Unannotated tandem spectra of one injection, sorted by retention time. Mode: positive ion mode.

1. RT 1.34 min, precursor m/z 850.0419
135.0019[312] 558.7913[295] 655.7467[339] 668.0378[286] 670.9300[268] 712.2207[411] 720.8243[250] 741.3838[179] 744.0073[402] 766.2077[232] 807.9935[1000] 808.9890[312] 809.9905[268] 850.0419[241]

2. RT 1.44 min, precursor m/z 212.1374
50.9533[276] 115.9687[292] 116.0025[492] 124.9719[611] 125.0118[324] 133.9775[1000] 136.0022[260] 141.0561[330] 142.9834[292] 148.0477[373] 163.9592[281] 170.9570[270] 192.9413[281] 194.9633[286]

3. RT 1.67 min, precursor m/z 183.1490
93.0683[358] 97.9670[516] 97.9939[308] 115.9726[371] 124.9718[629] 130.9995[302] 133.9777[880] 138.9475[302] 138.9650[377] 142.9826[1000] 145.9547[358] 152.9546[560] 156.9629[321] 175.9899[333]

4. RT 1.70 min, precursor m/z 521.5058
130.9994[393] 381.8931[365] 383.6520[365] 395.4878[938] 395.9823[331] 407.8125[552] 424.4729[414] 426.9543[352] 442.4707[421] 451.4921[1000] 451.9944[331] 454.3782[352] 498.4902[372] 507.4975[352]

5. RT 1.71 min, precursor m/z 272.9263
97.9939[500] 118.8561[381] 149.0150[828] 177.0065[1000] 182.9675[418] 193.0020[396] 206.0418[440] 214.9231[448] 216.9389[612] 217.9399[388] 234.9495[381] 243.9264[515] 253.1004[396] 270.9210[381]

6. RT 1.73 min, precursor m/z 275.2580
106.0912[717] 116.9341[515] 120.9950[525] 131.0025[1000] 149.0271[515] 158.9251[869] 168.9345[525] 170.9622[505] 180.9472[657] 202.9529[626] 206.9821[525] 212.9140[525] 216.9368[495] 234.9474[818]

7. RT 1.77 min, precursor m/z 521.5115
378.7900[296] 408.9340[243] 413.2531[278] 428.8758[249] 442.4800[325] 442.9864[355] 451.4904[1000] 451.5173[278] 480.4966[609] 481.4898[308] 482.2888[296] 498.4837[260] 498.9901[272] 507.4899[260]

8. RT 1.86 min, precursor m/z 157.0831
97.9605[518] 106.9639[386] 116.9325[526] 116.9493[491] 118.9343[395] 120.9426[438] 124.9732[1000] 133.9765[518] 134.9408[781] 136.9736[254] 138.9382[482] 138.9547[298] 142.9838[754] 152.9498[342]

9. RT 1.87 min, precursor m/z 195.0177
97.9920[323] 118.9625[292] 120.9514[335] 131.0005[484] 132.0054[311] 134.9402[385] 148.0165[273] 149.0084[286] 152.9507[783] 154.0661[267] 156.9662[1000] 174.9741[851] 177.0118[360] 190.9794[255]

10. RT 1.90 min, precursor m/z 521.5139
371.9236[389] 395.9709[618] 401.8303[403] 404.3941[361] 414.2730[556] 417.9001[389] 433.4897[389] 442.4760[382] 451.4859[1000] 451.9962[375] 452.4693[410] 480.4857[472] 508.1089[375] 517.0112[368]

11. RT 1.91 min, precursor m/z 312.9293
85.8977[394] 136.0000[329] 137.0434[413] 170.9416[387] 189.9638[387] 239.0864[342] 274.8960[419] 274.9684[368] 276.9017[703] 277.9074[335] 283.1664[329] 289.1620[329] 294.9160[1000] 311.0904[394]

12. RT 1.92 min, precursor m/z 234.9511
98.9730[306] 107.0070[265] 131.0013[1000] 170.9416[271] 188.9782[260] 194.9884[255] 195.0219[286] 196.9878[255] 198.9293[561] 201.9485[265] 207.0997[311] 216.9412[260] 218.9367[255] 234.9493[679]

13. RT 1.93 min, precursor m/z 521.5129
390.8387[560] 406.9942[459] 408.9266[449] 412.8777[449] 421.4860[495] 424.4709[440] 433.4938[477] 451.4944[468] 480.4873[477] 498.4902[605] 504.5466[431] 507.5002[1000] 507.9836[468] 508.0598[578]

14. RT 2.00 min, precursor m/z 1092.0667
137.9741[266] 169.0460[201] 169.9031[158] 171.0623[1000] 171.0878[410] 747.0937[43] 759.8473[43] 780.5964[43] 864.1761[252] 890.6046[302] 914.1147[137] 943.9651[209] 944.0690[115] 1071.8905[180]

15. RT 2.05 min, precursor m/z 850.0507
332.2236[280] 506.8103[303] 510.5336[227] 611.7380[288] 647.7970[258] 685.6747[205] 720.6292[242] 720.8854[250] 731.5033[523] 768.7449[212] 807.9966[1000] 808.1149[447] 810.0045[242] 850.0415[235]

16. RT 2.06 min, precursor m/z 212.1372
106.9660[269] 120.9516[202] 124.9754[415] 131.0011[206] 132.0285[253] 133.9788[1000] 142.9837[360] 143.9838[237] 152.0052[241] 163.9647[221] 170.9563[213] 178.9237[217] 194.9111[209] 206.9799[206]

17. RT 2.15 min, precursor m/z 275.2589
100.9877[453] 116.9322[610] 130.9992[1000] 134.9376[895] 152.9574[600] 170.9678[484] 176.9805[505] 203.9492[537] 219.9417[495] 234.9441[474] 242.9154[474] 243.0953[453] 254.9556[453] 269.9241[769]

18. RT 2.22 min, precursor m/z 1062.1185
141.1130[1000] 142.1237[158] 143.0666[211] 834.6312[197] 857.6226[316] 943.9834[283] 943.9987[276] 982.9875[224] 1005.9625[217] 1021.9670[243] 1059.5474[171]

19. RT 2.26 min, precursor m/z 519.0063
115.0342[462] 329.9247[415] 341.2450[415] 345.0067[462] 399.3062[490] 404.9859[462] 410.4881[462] 452.0030[594] 476.5274[425] 480.4910[1000] 485.8554[434] 498.4861[651] 501.2097[642] 506.3435[443]

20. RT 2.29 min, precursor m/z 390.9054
149.0232[755] 151.0834[489] 229.1111[575] 240.0034[542] 250.9438[724] 285.0904[458] 301.0963[500] 316.0136[468] 328.0198[553] 329.1700[1000] 335.3805[500] 342.8708[468] 345.4241[649] 347.1896[585]

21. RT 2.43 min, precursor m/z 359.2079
131.0021[1000] 182.9680[411] 190.9715[393] 199.0873[393] 212.9223[448] 250.0002[561] 251.9222[486] 259.0882[477] 263.1474[514] 269.8882[383] 281.0955[355] 303.1577[402] 318.8850[486] 338.9102[411]

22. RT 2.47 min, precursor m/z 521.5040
291.0937[417] 378.9886[356] 395.4818[667] 405.0030[432] 425.7769[348] 428.1236[356] 433.9791[364] 441.9292[447] 442.4851[394] 451.4961[545] 452.0170[470] 452.4780[364] 480.4836[674] 507.4980[1000]

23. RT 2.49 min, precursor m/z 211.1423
106.9743[311] 125.9434[273] 133.9768[737] 135.0139[268] 138.9619[278] 142.9854[1000] 143.9842[258] 156.9714[426] 167.0172[234] 167.1920[249] 172.9710[368] 176.9797[316] 186.9261[239] 203.9351[282]

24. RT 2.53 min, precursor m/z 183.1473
97.9601[518] 105.0656[491] 115.9690[482] 127.9401[438] 128.9387[456] 133.9783[877] 135.9446[535] 138.9676[553] 142.9834[1000] 148.9790[456] 152.9304[509] 172.9642[491] 174.9833[438] 175.9744[438]

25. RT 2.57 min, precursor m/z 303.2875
133.0978[453] 134.9930[526] 144.0867[411] 196.8987[453] 199.0620[484] 227.8831[484] 230.9306[1000] 231.9321[463] 234.9284[474] 244.9688[453] 245.8905[737] 254.9238[484] 260.2097[474] 270.9282[653]

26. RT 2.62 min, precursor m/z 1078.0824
91.0704[143] 155.0480[140] 157.0406[169] 157.0820[1000] 158.0842[121] 159.0610[132] 576.0049[62] 773.7106[40] 878.2726[92] 929.5205[118]

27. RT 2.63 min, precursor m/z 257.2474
129.0221[520] 130.9951[814] 140.0660[510] 142.9263[608] 142.9823[529] 155.9408[676] 156.9757[500] 166.9296[510] 166.9579[510] 172.9787[647] 218.9297[1000] 219.0546[500] 221.9223[510] 236.9406[892]

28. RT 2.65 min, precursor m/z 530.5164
112.0462[558] 262.0514[558] 275.0893[474] 357.9083[505] 381.2180[547] 386.6820[558] 395.4847[558] 399.1281[631] 433.4858[926] 434.3103[516] 451.5093[516] 468.8246[537] 498.4990[1000] 511.2077[526]

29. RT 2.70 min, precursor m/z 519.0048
334.9367[395] 395.4847[268] 411.9122[411] 419.4140[274] 423.8616[274] 442.4818[490] 451.4833[453] 460.9784[279] 480.4958[290] 480.9799[263] 498.4934[911] 498.9874[305] 507.4981[1000] 508.0194[274]

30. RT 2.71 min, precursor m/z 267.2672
112.9899[217] 149.0147[1000] 150.0147[261] 154.0711[223] 170.9624[207] 178.9730[217] 180.9421[234] 194.9025[679] 199.9101[255] 216.9342[196] 227.0598[239] 230.9304[239] 234.9506[277] 248.9568[261]

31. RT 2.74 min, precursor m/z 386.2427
106.0668[425] 107.0852[425] 131.0018[1000] 200.9435[462] 219.9237[406] 226.9878[462] 241.1575[425] 242.0633[443] 272.8563[425] 313.2061[453] 314.8836[509] 317.9262[519] 337.8661[462] 364.9068[415]

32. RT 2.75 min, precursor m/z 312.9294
131.0004[562] 148.0577[271] 159.0608[278] 160.9830[271] 222.0823[346] 223.1179[302] 236.9415[284] 267.1729[296] 271.9011[358] 274.9499[302] 276.9096[599] 277.9093[290] 294.9204[1000] 300.9312[327]

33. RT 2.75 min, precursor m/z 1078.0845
130.0543[112] 157.0828[1000] 158.0815[46] 825.2166[60] 833.6026[106] 844.7805[82] 868.6194[74] 904.1652[76] 904.6138[65] 943.9790[142] 966.9765[71] 980.0397[101] 980.7060[63] 985.8889[98]

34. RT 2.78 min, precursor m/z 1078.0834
155.0627[170] 155.0801[108] 157.0230[131] 157.0824[1000] 158.0991[188] 161.0285[159] 245.0496[222] 529.4821[210] 740.6979[153] 817.7490[199] 901.0224[148] 910.6602[142] 937.5169[80] 996.7606[125]

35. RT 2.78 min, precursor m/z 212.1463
97.9567[529] 104.9554[480] 110.9750[441] 122.9767[579] 124.9520[422] 125.9812[480] 134.9837[676] 135.8957[490] 140.9595[912] 142.9834[1000] 148.9570[529] 169.9757[500] 174.9833[500] 182.0703[529]

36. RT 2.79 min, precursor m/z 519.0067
331.4046[401] 362.3622[287] 367.8805[323] 370.9235[317] 386.4668[299] 395.4886[563] 424.4807[605] 440.4331[377] 442.4779[605] 443.8542[293] 451.4853[551] 480.4758[587] 498.4944[593] 507.4966[1000]

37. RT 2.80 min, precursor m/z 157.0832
49.0297[365] 85.9531[331] 88.9512[415] 106.9639[441] 115.9685[347] 116.9343[381] 132.0010[415] 133.9783[424] 134.9397[1000] 136.1300[297] 138.9501[424] 142.9845[441] 144.0724[246] 152.9524[288]

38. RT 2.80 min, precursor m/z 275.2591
102.0820[315] 131.0020[335] 134.9953[349] 191.9373[383] 198.9538[396] 199.0030[275] 200.9296[275] 207.8792[295] 216.9387[282] 229.9101[282] 234.9101[322] 234.9540[1000] 235.9494[550] 243.8524[356]

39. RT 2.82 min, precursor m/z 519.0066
113.0209[458] 347.9206[397] 388.8985[420] 395.4792[740] 398.7543[397] 404.4061[389] 442.4790[603] 442.9823[397] 451.4942[641] 480.9930[412] 498.4897[1000] 507.9924[557] 509.5042[412] 516.4930[496]

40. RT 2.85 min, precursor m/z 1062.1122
112.0861[217] 121.0039[224] 141.1099[1000] 142.1142[257] 146.1183[257] 528.8870[270] 537.3092[329] 711.3623[151] 728.7398[309] 753.4348[217] 903.0709[217] 903.2084[368] 963.3369[263] 1038.9880[283]

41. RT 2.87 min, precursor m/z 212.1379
77.0206[550] 97.9606[523] 106.9650[1000] 112.9913[413] 125.0988[605] 125.9857[385] 133.9768[495] 134.9416[642] 142.9852[981] 174.9830[376] 185.9636[495] 194.9094[440] 204.9487[376] 206.9453[422]

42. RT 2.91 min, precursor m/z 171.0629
54.9633[333] 115.9662[528] 116.9303[370] 128.0006[93] 133.9872[1000] 134.9397[519] 136.9387[324] 145.9476[407] 152.9508[565] 154.9413[361]

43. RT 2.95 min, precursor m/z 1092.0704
171.0614[1000] 173.0703[282] 173.1017[282] 562.0650[153] 563.8441[184] 565.0491[196] 582.1883[264] 873.5624[270] 880.6487[184] 885.7321[178] 943.9773[184] 944.0262[337] 944.9553[141] 988.9642[196]

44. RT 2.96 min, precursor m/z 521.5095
330.1312[329] 331.1475[335] 368.9876[347] 377.4651[382] 395.4865[865] 404.4984[329] 428.3782[323] 442.4834[624] 451.4933[512] 451.9859[371] 498.4933[606] 498.9968[447] 507.4986[1000] 513.3999[335]

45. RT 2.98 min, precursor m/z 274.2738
102.9660[447] 110.0571[437] 134.9421[515] 156.9508[543] 158.9255[622] 173.0441[447] 187.0066[505] 198.9330[563] 199.9553[534] 224.9367[515] 234.0147[456] 234.9491[1000] 236.9631[515] 251.1145[543]

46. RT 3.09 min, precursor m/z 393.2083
111.0799[322] 116.0757[378] 141.0493[329] 149.0257[727] 198.9414[406] 202.7976[336] 211.0630[329] 217.9669[336] 248.9791[357] 285.1751[503] 296.2059[329] 311.1610[350] 377.8972[336] 393.2085[1000]

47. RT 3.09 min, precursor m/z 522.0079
357.0547[305] 386.9950[372] 413.1125[329] 423.8867[311] 442.8535[317] 451.4897[726] 451.9805[348] 460.4923[360] 467.1536[323] 480.4768[591] 498.4908[1000] 498.9892[512] 502.5163[360] 509.9988[342]

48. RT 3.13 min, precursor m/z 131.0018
83.0172[56] 115.5897[56] 116.9300[1000]

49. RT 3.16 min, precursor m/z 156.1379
64.0962[402] 115.9685[565] 116.9279[391] 118.9279[370] 133.9787[696] 134.9429[674] 136.9364[413] 138.9524[478] 139.1260[337] 142.9857[1000] 143.1047[293] 143.8242[272]

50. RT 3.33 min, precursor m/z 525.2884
131.0041[104] 190.1749[121] 220.0860[111] 232.0530[97] 252.9931[102] 295.2000[99] 346.9603[161] 429.8777[129] 430.8432[111] 431.2685[94] 449.8999[119] 481.1935[102] 491.1574[119] 525.2878[1000]

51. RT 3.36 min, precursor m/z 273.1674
98.9769[485] 109.1012[464] 138.9498[464] 145.0166[639] 170.9726[474] 177.0436[495] 178.9941[546] 194.9605[587] 195.9059[474] 204.9412[495] 216.9369[474] 234.9481[1000] 234.9742[598] 256.2650[907]

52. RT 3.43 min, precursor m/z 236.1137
54.0777[700] 104.0343[815] 116.0025[758] 130.9972[1000] 132.9026[786] 134.9442[758] 142.9475[771] 144.0005[758] 150.0194[986] 168.9243[686] 174.9959[743] 206.9450[815] 208.9216[743] 210.9756[729]

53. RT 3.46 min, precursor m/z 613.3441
133.0882[167] 192.9963[125] 266.0972[197] 324.2230[151] 364.8035[186] 436.8909[125] 441.9776[140] 458.9086[148] 472.8001[167] 502.7063[193] 527.5555[163] 537.9675[140] 566.0220[148] 613.3373[1000]

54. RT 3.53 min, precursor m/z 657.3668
229.1264[219] 276.0492[250] 346.1458[299] 355.1326[384] 415.2047[232] 428.9874[219] 465.8767[238] 504.8279[238] 507.4859[268] 507.6786[238] 519.0076[250] 568.1404[244] 589.1917[262] 657.3665[1000]

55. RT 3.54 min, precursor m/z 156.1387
97.9567[734] 106.9906[367] 110.9729[376] 115.9663[514] 116.9290[358] 124.9520[688] 124.9731[413] 133.9783[1000] 134.9467[587] 136.9341[376] 137.0179[504] 138.9571[431] 142.9846[449] 143.9768[477]

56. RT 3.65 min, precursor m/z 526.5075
131.0040[603] 329.1122[468] 336.8902[444] 348.9151[484] 360.6671[468] 451.4913[381] 463.2482[365] 469.1833[341] 474.8181[349] 480.4808[460] 481.2759[357] 498.4925[611] 524.3083[428] 526.5104[1000]

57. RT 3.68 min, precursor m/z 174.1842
98.9749[447] 106.9699[505] 122.0211[505] 122.9516[505] 131.0176[466] 133.9810[1000] 134.9416[787] 138.9504[874] 142.9807[505] 152.9546[447] 156.9693[641] 157.9638[466] 158.9704[680] 162.9699[534]

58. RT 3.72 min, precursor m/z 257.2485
144.9568[636] 152.0556[414] 164.0917[455] 165.9005[444] 171.9884[455] 173.9451[505] 174.0238[525] 182.9756[414] 190.9490[404] 198.9258[455] 199.9240[404] 252.9449[515] 254.9391[495] 254.9646[1000]

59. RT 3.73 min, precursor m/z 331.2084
118.0250[487] 121.0170[514] 139.1305[414] 189.9966[414] 200.9604[504] 205.0781[423] 225.0352[504] 257.9683[378] 258.9308[504] 295.9316[469] 303.1744[396] 313.2093[387] 329.2424[396] 331.2058[1000]

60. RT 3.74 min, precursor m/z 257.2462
123.0052[526] 138.9617[505] 151.0127[526] 163.9695[536] 172.9105[495] 174.9907[1000] 176.7818[495] 177.0119[557] 200.9294[969] 201.9199[526] 216.0036[516] 218.9837[495] 236.9471[680] 252.9646[608]

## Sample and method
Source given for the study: Bryozoan and Tunicates
Mass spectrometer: maXis
Preparation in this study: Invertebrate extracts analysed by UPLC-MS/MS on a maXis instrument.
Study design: Extracts of bryozoan and tunicate invertebrates from a reef were profiled by UPLC-MS/MS for molecular networking.
Material: invertebrate extract (bryozoan or tunicate)
Method: UPLC-MS/MS, maXis
Title: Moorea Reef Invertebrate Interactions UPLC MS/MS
